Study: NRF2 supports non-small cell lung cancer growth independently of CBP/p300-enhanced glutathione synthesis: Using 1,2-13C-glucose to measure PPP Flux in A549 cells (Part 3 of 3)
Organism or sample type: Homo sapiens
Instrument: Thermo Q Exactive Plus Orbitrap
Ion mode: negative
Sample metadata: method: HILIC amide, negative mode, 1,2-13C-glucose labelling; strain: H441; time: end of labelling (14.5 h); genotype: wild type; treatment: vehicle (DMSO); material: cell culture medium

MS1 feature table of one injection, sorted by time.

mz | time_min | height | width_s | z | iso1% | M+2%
282.995 | 0.98 | 1.3e5 | 4 | - | - | -
402.312 | 0.98 | 1.3e5 | 2 | - | - | -
286.990 | 0.98 | 1.2e5 | 3 | - | - | -
253.217 | 0.98 | 5.1e5 | 3 | 1 | 21 | -
357.014 | 0.98 | 4.8e5 | 3 | - | - | -
375.024 | 0.98 | 3.2e5 | 3 | - | - | -
279.233 | 0.98 | 3.2e5 | 4 | - | - | -
193.090 | 0.98 | 3.1e5 | 2 | - | - | -
317.212 | 0.98 | 3.0e5 | 3 | - | - | -
389.291 | 0.98 | 2.5e5 | 3 | - | - | -
451.022 | 0.98 | 2.4e5 | 2 | - | - | -
142.040 | 0.98 | 2.3e5 | 3 | - | - | -
528.070 | 0.98 | 2.1e5 | 2 | - | - | -
165.022 | 0.98 | 1.9e5 | 14 | - | - | -
381.241 | 0.98 | 1.9e5 | 3 | - | - | -
355.158 | 0.98 | 1.8e5 | 3 | - | - | -
88.969 | 0.98 | 1.7e5 | 3 | - | - | -
588.231 | 0.98 | 1.4e5 | 3 | - | - | -
203.110 | 0.98 | 1.4e5 | 3 | - | - | -
279.160 | 0.98 | 8.9e4 | 2 | - | - | -
117.054 | 0.98 | 8.3e4 | 3 | - | - | -
130.040 | 0.98 | 6.0e5 | 3 | - | - | -
116.024 | 0.98 | 4.4e5 | 4 | - | - | -
242.055 | 0.98 | 3.1e5 | 3 | - | - | -
785.473 | 0.98 | 2.4e5 | 5 | - | - | -
353.210 | 0.98 | 2.2e5 | 4 | - | - | -
390.203 | 0.98 | 2.1e5 | 3 | - | - | -
602.454 | 0.98 | 1.8e5 | 2 | - | - | -
387.229 | 0.98 | 1.8e5 | 2 | - | - | -
183.138 | 0.98 | 1.8e5 | 10 | - | - | -
134.062 | 0.98 | 1.7e5 | 3 | - | - | -
142.974 | 0.98 | 1.5e5 | 7 | - | - | -
177.091 | 0.98 | 1.4e5 | 2 | - | - | -
359.030 | 0.98 | 1.4e5 | 4 | - | - | -
209.118 | 0.98 | 1.3e5 | 7 | - | - | -
101.023 | 0.99 | 1.0e6 | 4 | - | - | -
207.011 | 0.99 | 9.6e5 | 3 | 1 | 16 | -
178.061 | 0.99 | 5.7e5 | 3 | - | - | -
144.056 | 0.99 | 3.5e5 | 3 | - | - | -
285.065 | 0.99 | 2.3e5 | 3 | - | - | -
337.025 | 0.99 | 2.2e5 | 3 | - | - | -
346.872 | 0.99 | 1.6e5 | 3 | - | - | -
428.033 | 0.99 | 1.1e5 | 2 | - | - | -
294.982 | 0.99 | 1.0e5 | 4 | - | - | -
492.181 | 0.99 | 8.2e5 | 5 | - | - | -
248.846 | 0.99 | 5.1e5 | 4 | - | - | -
445.200 | 0.99 | 2.3e5 | 3 | - | - | -
105.045 | 0.99 | 1.9e5 | 2 | - | - | -
429.029 | 0.99 | 1.5e5 | 2 | - | - | -
280.115 | 0.99 | 1.3e5 | 2 | - | - | -
178.842 | 0.99 | 1.2e5 | 3 | - | - | -
171.873 | 0.99 | 1.0e5 | 20 | - | - | -
183.067 | 0.99 | 1.0e5 | 2 | - | - | -
454.051 | 1.00 | 8.0e5 | 3 | 1 | 31 | -
158.060 | 1.00 | 3.7e5 | 3 | - | - | -
213.185 | 1.00 | 3.6e5 | 6 | - | - | -
323.189 | 1.00 | 2.0e5 | 3 | - | - | -
171.065 | 1.00 | 1.9e5 | 25 | - | - | -
305.082 | 1.00 | 1.7e5 | 2 | - | - | -
231.123 | 1.00 | 1.5e5 | 2 | - | - | -
283.228 | 1.00 | 1.2e5 | 5 | - | - | -
265.148 | 1.00 | 1.1e5 | 4 | - | - | -
168.029 | 1.00 | 8.8e4 | 3 | - | - | -
72.008 | 1.00 | 8.3e4 | 11 | - | - | -
132.056 | 1.00 | 2.7e5 | 3 | - | - | -
164.046 | 1.00 | 1.7e5 | 3 | - | - | -
285.029 | 1.00 | 1.6e5 | 3 | - | - | -
514.018 | 1.00 | 1.6e5 | 3 | - | - | -
433.317 | 1.00 | 1.4e5 | 2 | - | - | -
109.003 | 1.00 | 1.2e5 | 3 | - | - | -
251.059 | 1.00 | 1.2e5 | 7 | - | - | -
173.081 | 1.00 | 8.2e4 | 6 | - | - | -
114.933 | 1.01 | 9.5e5 | 10 | - | - | -
427.032 | 1.01 | 3.1e5 | 2 | - | - | -
493.183 | 1.01 | 2.8e5 | 5 | - | - | -
606.047 | 1.01 | 2.2e5 | 2 | 1 | 34 | -
448.174 | 1.01 | 1.9e5 | 2 | - | - | -
162.055 | 1.01 | 1.7e5 | 3 | - | - | -
157.050 | 1.01 | 1.4e5 | 7 | - | - | -
197.154 | 1.01 | 1.4e5 | 13 | - | - | -
277.181 | 1.01 | 9.8e5 | 3 | 1 | 21 | -
118.926 | 1.01 | 5.4e5 | 8 | - | - | -
118.040 | 1.01 | 5.3e5 | 4 | - | - | -
421.281 | 1.01 | 1.7e5 | 2 | - | - | -
309.171 | 1.01 | 1.6e5 | 7 | - | - | -
335.217 | 1.01 | 1.3e5 | 3 | - | - | -
211.170 | 1.01 | 1.0e5 | 5 | - | - | -
348.870 | 1.01 | 9.8e4 | 2 | - | - | -
199.006 | 1.02 | 4.4e5 | 2 | - | - | -
333.220 | 1.02 | 3.3e5 | 3 | - | - | -
439.999 | 1.02 | 2.9e5 | 3 | 1 | 31 | -
99.924 | 1.02 | 2.4e5 | 10 | - | - | -
107.024 | 1.02 | 2.3e5 | 2 | - | - | -
121.040 | 1.02 | 1.8e5 | 4 | - | - | -
295.228 | 1.02 | 1.5e5 | 4 | - | - | -
593.130 | 1.02 | 1.4e5 | 3 | - | - | -
249.149 | 1.02 | 1.4e5 | 2 | - | - | -
301.052 | 1.02 | 8.1e4 | 6 | - | - | -
199.170 | 1.02 | 8.9e5 | 3 | 1 | 16 | -
149.008 | 1.02 | 8.1e5 | 3 | - | - | -
134.035 | 1.02 | 3.2e5 | 3 | - | - | -
239.092 | 1.02 | 1.7e5 | 3 | - | - | -
137.023 | 1.02 | 1.5e5 | 5 | - | - | -
180.041 | 1.02 | 1.1e5 | 2 | - | - | -
255.087 | 1.02 | 1.1e5 | 6 | - | - | -
120.015 | 1.02 | 1.1e5 | 10 | - | - | -
160.051 | 1.02 | 8.2e4 | 5 | - | - | -
138.018 | 1.02 | 7.6e5 | 3 | - | - | -
226.060 | 1.02 | 6.2e5 | 3 | - | - | -
242.038 | 1.02 | 3.1e5 | 3 | - | - | -
120.055 | 1.02 | 2.0e5 | 4 | - | - | -
208.046 | 1.02 | 1.5e5 | 3 | - | - | -
110.023 | 1.02 | 1.2e5 | 3 | - | - | -
211.097 | 1.02 | 1.1e5 | 4 | - | - | -
505.135 | 1.02 | 1.0e5 | 3 | - | - | -
96.959 | 1.03 | 7.8e5 | 1 | - | - | -
249.100 | 1.03 | 5.4e5 | 4 | - | - | -
185.154 | 1.03 | 3.5e5 | 121 | - | - | -
500.244 | 1.03 | 3.1e5 | 2 | 1 | 27 | -
358.993 | 1.03 | 2.2e5 | 7 | - | - | -
148.051 | 1.03 | 1.9e5 | 3 | - | - | -
287.044 | 1.03 | 1.8e5 | 2 | - | - | -
316.188 | 1.03 | 8.0e4 | 3 | - | - | -
248.959 | 1.03 | 8.2e5 | 147 | - | - | -
263.165 | 1.03 | 5.8e5 | 3 | - | - | -
211.046 | 1.03 | 5.8e5 | 3 | - | - | -
301.023 | 1.03 | 4.8e5 | 3 | - | - | -
154.946 | 1.03 | 2.0e5 | 7 | - | - | -
248.080 | 1.03 | 1.8e5 | 3 | - | - | -
255.196 | 1.03 | 1.3e5 | 4 | - | - | -
232.979 | 1.03 | 1.3e5 | 7 | - | - | -
356.011 | 1.03 | 9.3e4 | 2 | - | - | -
113.060 | 1.03 | 9.1e4 | 6 | - | - | -
266.078 | 1.03 | 9.1e4 | 15 | - | - | -
591.995 | 1.03 | 8.6e4 | 3 | - | - | -
122.974 | 1.03 | 7.7e4 | 1 | - | - | -
353.014 | 1.04 | 8.6e5 | 3 | 1 | 22 | 46
447.134 | 1.04 | 7.6e5 | 3 | 1 | 24 | -
159.065 | 1.04 | 3.5e5 | 4 | - | - | -
123.055 | 1.04 | 3.2e5 | 33 | - | - | -
377.004 | 1.04 | 2.5e5 | 4 | - | - | -
243.036 | 1.04 | 2.3e5 | 3 | - | - | -
136.050 | 1.04 | 1.8e5 | 1 | - | - | -
171.011 | 1.04 | 1.1e5 | 3 | - | - | -
412.980 | 1.04 | 8.0e4 | 2 | - | - | -
135.044 | 1.04 | 4.0e5 | 3 | - | - | -
144.044 | 1.04 | 1.9e5 | 5 | - | - | -
213.055 | 1.04 | 1.8e5 | 2 | - | - | -
301.060 | 1.04 | 1.6e5 | 3 | - | - | -
405.249 | 1.04 | 1.5e5 | 3 | - | - | -
253.123 | 1.04 | 1.5e5 | 3 | - | - | -
301.213 | 1.04 | 1.1e5 | 3 | - | - | -
151.039 | 1.05 | 8.0e5 | 2 | 1 | 10 | -
106.040 | 1.05 | 5.4e5 | 3 | - | - | -
315.229 | 1.05 | 3.3e5 | 3 | 1 | 22 | -
249.022 | 1.05 | 2.7e5 | 3 | - | - | -
209.968 | 1.05 | 2.3e5 | 3 | - | - | -
253.144 | 1.05 | 2.2e5 | 3 | - | - | -
443.035 | 1.05 | 1.7e5 | 2 | - | - | -
303.013 | 1.05 | 1.4e5 | 7 | - | - | -
505.010 | 1.05 | 1.2e5 | 3 | - | - | -
507.007 | 1.05 | 1.1e5 | 3 | - | - | -
136.015 | 1.05 | 1.0e5 | 3 | - | - | -
174.954 | 1.05 | 9.4e4 | 4 | - | - | -
531.023 | 1.05 | 9.1e4 | 2 | - | - | -
125.990 | 1.05 | 8.6e4 | 4 | - | - | -
317.037 | 1.05 | 8.5e4 | 3 | - | - | -
121.028 | 1.05 | 1.2e6 | 4 | - | - | -
115.075 | 1.05 | 9.3e5 | 7 | 1 | 8 | -
82.953 | 1.05 | 4.4e5 | 3 | - | - | -
150.001 | 1.05 | 1.5e5 | 3 | - | - | -
456.031 | 1.05 | 1.4e5 | 2 | - | - | -
193.086 | 1.05 | 8.0e4 | 3 | - | - | -
109.039 | 1.05 | 1.0e6 | 3 | 1 | 9 | -
122.035 | 1.05 | 3.4e5 | 3 | - | - | -
136.050 | 1.05 | 3.0e5 | 2 | - | - | -
311.223 | 1.05 | 2.0e5 | 4 | - | - | -
137.939 | 1.05 | 8.5e4 | 9 | - | - | -
92.024 | 1.06 | 7.5e5 | 3 | - | - | -
248.846 | 1.06 | 5.6e5 | 7 | - | - | -
532.028 | 1.06 | 3.2e5 | 3 | 1 | 45 | 29
146.024 | 1.06 | 3.0e5 | 3 | - | - | -
221.154 | 1.06 | 1.3e5 | 3 | - | - | -
126.994 | 1.06 | 1.1e5 | 3 | - | - | -
180.033 | 1.06 | 1.1e5 | 3 | - | - | -
95.024 | 1.06 | 5.2e5 | 3 | - | - | -
171.138 | 1.06 | 5.1e5 | 12 | - | - | -
356.171 | 1.06 | 2.6e5 | 3 | 1 | 22 | -
257.175 | 1.06 | 1.7e5 | 2 | - | - | -
236.105 | 1.06 | 1.5e5 | 3 | - | - | -
84.950 | 1.06 | 1.5e5 | 3 | - | - | -
162.019 | 1.06 | 1.3e5 | 3 | - | - | -
166.022 | 1.06 | 1.2e5 | 5 | - | - | -
441.301 | 1.06 | 1.0e5 | 2 | - | - | -
383.176 | 1.07 | 3.0e5 | 3 | 1 | 18 | 50
446.171 | 1.07 | 1.4e5 | 3 | - | - | -
449.150 | 1.07 | 1.4e5 | 3 | - | - | -
448.169 | 1.07 | 1.2e5 | 3 | - | - | -
164.034 | 1.07 | 8.9e4 | 5 | - | - | -
119.975 | 1.07 | 3.6e5 | 7 | - | - | -
210.931 | 1.07 | 2.4e5 | 5 | - | - | -
84.008 | 1.07 | 1.2e5 | 2 | - | - | -
112.039 | 1.07 | 1.2e5 | 9 | - | - | -
112.954 | 1.07 | 1.1e5 | 7 | - | - | -
286.912 | 1.07 | 1.0e5 | 4 | - | - | -
209.934 | 1.07 | 8.7e4 | 5 | - | - | -
208.934 | 1.08 | 5.6e5 | 6 | - | - | -
271.228 | 1.08 | 5.5e5 | 4 | 1 | 20 | -
195.905 | 1.08 | 3.6e5 | 7 | 1 | 15 | -
272.883 | 1.08 | 3.4e5 | 4 | - | - | -
132.922 | 1.08 | 2.2e5 | 7 | - | - | -
241.181 | 1.08 | 1.9e5 | 4 | - | - | -
173.003 | 1.08 | 1.4e5 | 7 | - | - | -
180.102 | 1.08 | 1.4e5 | 3 | - | - | -
267.160 | 1.08 | 1.3e5 | 4 | - | - | -
248.990 | 1.08 | 3.0e5 | 93 | - | - | -
347.199 | 1.08 | 2.7e5 | 3 | - | - | -
227.165 | 1.08 | 2.0e5 | 5 | - | - | -
196.902 | 1.08 | 1.1e5 | 7 | - | - | -
256.960 | 1.08 | 9.5e4 | 5 | - | - | -
268.094 | 1.08 | 8.3e4 | 4 | - | - | -
232.924 | 1.09 | 2.2e5 | 6 | - | - | -
314.930 | 1.09 | 1.3e5 | 3 | - | - | -
292.946 | 1.09 | 8.2e4 | 6 | - | - | -
97.039 | 1.09 | 5.9e5 | 1 | - | - | -
313.931 | 1.09 | 1.8e5 | 5 | - | - | -
182.045 | 1.09 | 1.3e5 | 4 | - | - | -
169.833 | 1.10 | 1.5e5 | 7 | - | - | -
147.962 | 1.10 | 8.9e4 | 6 | - | - | -
110.974 | 1.10 | 1.4e5 | 3 | - | - | -
167.836 | 1.10 | 1.2e5 | 7 | - | - | -
62.243 | 1.11 | 3.1e5 | 141 | - | - | -
517.977 | 1.11 | 2.5e5 | 3 | 1 | 52 | -
201.905 | 1.11 | 1.1e5 | 7 | - | - | -
132.995 | 1.11 | 8.7e4 | 4 | - | - | -
283.191 | 1.11 | 7.8e4 | 6 | - | - | -
383.881 | 1.11 | 6.7e5 | 15 | - | - | -
381.881 | 1.11 | 6.4e5 | 17 | - | - | -
392.846 | 1.11 | 2.7e5 | 17 | - | - | -
365.980 | 1.11 | 2.3e5 | 4 | 1 | 18 | -
196.852 | 1.11 | 1.9e5 | 4 | - | - | -
436.970 | 1.11 | 9.3e4 | 5 | - | - | -
111.044 | 1.11 | 8.2e4 | 2 | - | - | -
167.061 | 1.11 | 7.7e4 | 2 | - | - | -
129.990 | 1.12 | 3.2e5 | 5 | - | - | -
135.894 | 1.12 | 2.8e5 | 7 | - | - | -
471.943 | 1.12 | 1.6e5 | 3 | - | - | -
415.234 | 1.12 | 1.5e5 | 3 | - | - | -
313.238 | 1.12 | 9.5e4 | 6 | - | - | -
151.039 | 1.12 | 8.9e4 | 1 | - | - | -
287.197 | 1.12 | 9.8e4 | 3 | - | - | -
177.908 | 1.12 | 9.6e4 | 2 | - | - | -
115.075 | 1.13 | 5.1e5 | 4 | - | - | -
259.166 | 1.13 | 4.6e5 | 2 | 1 | 14 | -
243.899 | 1.13 | 4.3e5 | 3 | - | - | -
162.913 | 1.13 | 3.7e5 | 3 | 1 | 15 | -
245.894 | 1.13 | 1.7e5 | 2 | - | - | -
231.943 | 1.13 | 1.3e5 | 2 | - | - | -
240.902 | 1.13 | 1.3e5 | 3 | - | - | -
148.969 | 1.13 | 1.3e5 | 6 | - | - | -
221.081 | 1.13 | 1.1e5 | 3 | - | - | -
348.898 | 1.13 | 1.1e5 | 4 | - | - | -
302.985 | 1.13 | 3.5e5 | 3 | - | - | -
115.919 | 1.13 | 3.2e5 | 4 | - | - | -
223.872 | 1.13 | 2.2e5 | 3 | - | - | -
159.918 | 1.13 | 2.1e5 | 2 | - | - | -
560.876 | 1.13 | 2.1e5 | 7 | - | - | -
194.855 | 1.13 | 2.0e5 | 4 | - | - | -
199.144 | 1.13 | 1.5e5 | 2 | - | - | -
219.977 | 1.13 | 1.3e5 | 4 | - | - | -
162.939 | 1.13 | 1.2e5 | 5 | - | - | -
562.874 | 1.13 | 1.1e5 | 4 | - | - | -
245.150 | 1.13 | 9.9e4 | 3 | - | - | -
62.984 | 1.13 | 8.6e4 | 8 | - | - | -
315.254 | 1.13 | 6.1e5 | 3 | 1 | 19 | -
353.049 | 1.13 | 6.0e5 | 3 | 1 | 27 | -
464.083 | 1.13 | 1.2e5 | 2 | - | - | -
249.100 | 1.14 | 5.4e5 | 6 | - | - | -
221.874 | 1.14 | 2.7e5 | 3 | - | - | -
213.149 | 1.14 | 2.0e5 | 7 | - | - | -
200.129 | 1.14 | 1.8e5 | 2 | - | - | -
63.991 | 1.14 | 1.7e5 | 5 | - | - | -
132.899 | 1.14 | 1.5e5 | 5 | - | - | -
169.086 | 1.14 | 1.2e5 | 7 | - | - | -
378.249 | 1.14 | 1.1e5 | 3 | - | - | -
377.004 | 1.14 | 1.1e5 | 2 | - | - | -
137.891 | 1.14 | 9.2e4 | 5 | - | - | -
303.984 | 1.14 | 8.7e4 | 3 | - | - | -
107.035 | 1.14 | 7.9e4 | 3 | - | - | -
331.032 | 1.14 | 7.9e4 | 6 | - | - | -
606.850 | 1.14 | 1.1e5 | 4 | - | - | -
342.943 | 1.14 | 7.9e4 | 2 | - | - | -
243.018 | 1.15 | 5.0e5 | 2 | - | - | -
401.088 | 1.15 | 4.2e5 | 2 | 1 | 28 | -
239.032 | 1.15 | 2.8e5 | 2 | - | - | -
253.144 | 1.15 | 1.9e5 | 2 | - | - | -
132.867 | 1.15 | 1.8e5 | 13 | - | - | -
604.851 | 1.15 | 1.2e5 | 4 | - | - | -
197.851 | 1.15 | 1.1e5 | 3 | - | - | -
329.099 | 1.15 | 9.6e4 | 2 | - | - | -
209.118 | 1.15 | 1.1e6 | 4 | 1 | 14 | -
143.107 | 1.15 | 8.7e5 | 7 | 1 | 10 | -
242.007 | 1.15 | 3.9e5 | 2 | - | - | -
307.013 | 1.15 | 3.2e5 | 2 | - | - | -
303.039 | 1.15 | 2.8e5 | 2 | - | - | -
308.011 | 1.15 | 2.2e5 | 3 | - | - | -
382.012 | 1.15 | 1.9e5 | 2 | - | - | -
155.107 | 1.15 | 1.3e5 | 4 | - | - | -
289.024 | 1.15 | 1.2e5 | 2 | - | - | -
285.029 | 1.15 | 1.2e5 | 2 | - | - | -
226.006 | 1.16 | 6.6e5 | 2 | 1 | 13 | 8
167.019 | 1.16 | 2.3e5 | 2 | - | - | -
430.991 | 1.16 | 8.0e4 | 3 | - | - | -
278.995 | 1.16 | 2.9e5 | 3 | - | - | -
199.133 | 1.16 | 1.8e5 | 8 | - | - | -
387.254 | 1.16 | 1.4e5 | 3 | - | - | -
143.990 | 1.16 | 1.3e5 | 5 | - | - | -
171.831 | 1.16 | 7.9e4 | 9 | - | - | -
457.004 | 1.16 | 7.7e4 | 2 | - | - | -
248.850 | 1.17 | 3.8e5 | 2 | - | - | -
151.042 | 1.17 | 2.0e5 | 3 | - | - | -
280.992 | 1.17 | 1.3e5 | 2 | - | - | -
227.041 | 1.17 | 9.0e4 | 3 | - | - | -
339.200 | 1.17 | 8.1e4 | 3 | - | - | -
115.002 | 1.18 | 2.9e5 | 2 | - | - | -
211.058 | 1.18 | 8.7e4 | 2 | - | - | -
169.876 | 1.18 | 2.6e5 | 3 | - | - | -
90.017 | 1.18 | 2.9e5 | 5 | - | - | -
60.019 | 1.18 | 1.7e5 | 1 | - | - | -
213.089 | 1.19 | 1.7e5 | 2 | - | - | -
82.040 | 1.19 | 1.1e5 | 5 | - | - | -
116.886 | 1.20 | 1.0e5 | 2 | - | - | -
248.846 | 1.20 | 5.3e5 | 4 | - | - | -
169.876 | 1.20 | 2.7e5 | 1 | - | - | -
243.037 | 1.20 | 2.6e5 | 3 | - | - | -
133.991 | 1.20 | 2.2e5 | 3 | - | - | -
201.112 | 1.20 | 9.2e4 | 4 | - | - | -
164.034 | 1.20 | 9.1e4 | 3 | - | - | -
164.985 | 1.21 | 1.1e5 | 3 | - | - | -
248.948 | 1.21 | 9.0e4 | 3 | - | - | -
585.327 | 1.21 | 8.6e4 | 3 | - | - | -
227.128 | 1.21 | 8.3e4 | 7 | - | - | -
339.327 | 1.21 | 7.8e4 | 2 | - | - | -
119.975 | 1.21 | 3.3e5 | 10 | - | - | -
95.951 | 1.21 | 2.9e5 | 5 | - | - | -
112.954 | 1.21 | 2.3e5 | 4 | - | - | -
127.947 | 1.21 | 1.3e5 | 4 | - | - | -
166.061 | 1.21 | 7.7e4 | 2 | - | - | -
129.091 | 1.22 | 1.2e6 | 3 | 1 | 10 | -
115.002 | 1.22 | 5.3e5 | 6 | - | - | -
169.876 | 1.22 | 2.2e5 | 3 | - | - | -
135.970 | 1.22 | 1.0e6 | 8 | - | - | -
258.002 | 1.22 | 1.7e5 | 2 | - | - | -
270.207 | 1.22 | 9.9e4 | 2 | - | - | -
154.993 | 1.23 | 3.0e5 | 16 | - | - | -
94.994 | 1.23 | 2.0e5 | 2 | - | - | -
248.944 | 1.23 | 9.3e4 | 8 | - | - | -
116.968 | 1.23 | 8.7e4 | 5 | - | - | -
267.090 | 1.23 | 8.1e5 | 67 | 1 | 10 | -
115.014 | 1.23 | 3.6e5 | 2 | - | - | -
339.200 | 1.23 | 8.4e4 | 4 | - | - | -
265.075 | 1.24 | 9.6e5 | 67 | - | - | -
249.100 | 1.24 | 5.1e5 | 5 | - | - | -
354.086 | 1.24 | 1.7e5 | 3 | - | - | -
62.003 | 1.24 | 1.2e5 | 5 | - | - | -
215.165 | 1.24 | 1.0e5 | 2 | - | - | -
112.945 | 1.24 | 8.6e4 | 1 | - | - | -
443.958 | 1.24 | 7.4e5 | 2 | 1 | 27 | 15
433.016 | 1.24 | 4.7e5 | 2 | 1 | 35 | -
396.087 | 1.24 | 4.6e5 | 2 | - | - | -
362.952 | 1.24 | 3.5e5 | 2 | 1 | 27 | -
295.155 | 1.24 | 2.4e5 | 2 | - | - | -
305.082 | 1.24 | 1.7e5 | 6 | - | - | -
255.121 | 1.24 | 1.7e5 | 2 | - | - | -
152.985 | 1.24 | 1.0e5 | 2 | - | - | -
241.144 | 1.24 | 9.1e4 | 3 | - | - | -
152.001 | 1.24 | 8.6e4 | 1 | - | - | -
289.102 | 1.25 | 9.9e5 | 2 | 1 | 13 | -
231.135 | 1.25 | 9.3e5 | 2 | 1 | 11 | -
171.113 | 1.25 | 3.7e5 | 2 | - | - | -
136.990 | 1.25 | 3.5e5 | 4 | - | - | -
416.939 | 1.25 | 3.1e5 | 2 | 1 | 27 | 37
217.119 | 1.25 | 2.6e5 | 2 | - | - | -
507.056 | 1.25 | 1.9e5 | 2 | - | - | -
159.065 | 1.25 | 1.9e5 | 5 | - | - | -
101.034 | 1.25 | 1.8e5 | 2 | - | - | -
418.069 | 1.25 | 1.6e5 | 2 | - | - | -
61.985 | 1.25 | 1.4e5 | 6 | - | - | -
371.328 | 1.25 | 1.2e5 | 1 | - | - | -
358.151 | 1.25 | 1.1e5 | 1 | - | - | -
498.289 | 1.25 | 1.1e5 | 1 | - | - | -
415.094 | 1.25 | 1.0e5 | 2 | - | - | -
365.210 | 1.25 | 1.0e5 | 2 | - | - | -
429.079 | 1.25 | 1.0e5 | 1 | - | - | -
128.045 | 1.25 | 1.0e5 | 2 | - | - | -
197.118 | 1.25 | 9.0e4 | 8 | - | - | -
115.039 | 1.25 | 7.8e5 | 2 | - | - | -
88.011 | 1.25 | 3.3e5 | 1 | - | - | -
211.097 | 1.25 | 2.8e5 | 2 | - | - | -
185.117 | 1.25 | 2.7e5 | 6 | - | - | -
